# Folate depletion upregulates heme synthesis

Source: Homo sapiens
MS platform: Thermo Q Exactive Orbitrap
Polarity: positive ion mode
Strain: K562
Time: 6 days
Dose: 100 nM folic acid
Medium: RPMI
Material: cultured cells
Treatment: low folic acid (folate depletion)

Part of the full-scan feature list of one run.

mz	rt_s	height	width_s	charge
307.026	520	3.8e5	15	-
176.092	520	3.6e5	26	-
177.128	520	3.5e5	318	-
396.052	520	2.0e5	11	-
133.069	522	9.5e5	6	-
178.059	522	9.0e5	11	-
125.076	522	8.9e5	15	-
157.074	522	6.7e5	13	-
310.113	522	5.3e5	15	-
156.084	522	4.2e5	9	-
156.070	522	4.1e5	11	-
666.132	522	3.5e5	13	-
112.112	522	3.5e5	24	-
294.109	522	3.3e5	13	-
84.044	522	2.7e5	24	-
161.096	522	2.6e5	305	-
222.097	522	1.9e5	52	-
111.055	522	1.6e5	15	-
78.067	522	1.3e5	9	-
101.107	522	1.2e5	9	-
138.066	524	3.8e5	15	-
181.009	524	1.5e5	11	-
163.133	524	1.4e5	9	-
258.220	527	1.0e6	13	-
296.066	527	8.2e5	13	-
402.133	527	8.0e5	13	-
401.137	527	2.6e5	9	-
221.019	527	2.1e5	15	-
296.098	527	1.5e5	9	-
446.160	529	1.3e6	17	-
132.060	529	7.4e5	6	-
389.180	529	6.2e5	9	-
361.088	529	6.1e5	15	-
283.110	529	5.4e5	13	-
132.082	529	3.6e5	13	-
377.552	529	3.5e5	13	-
166.063	529	2.9e5	13	-
234.998	529	2.3e5	9	-
132.106	529	1.5e5	13	-
158.154	529	1.4e5	15	-
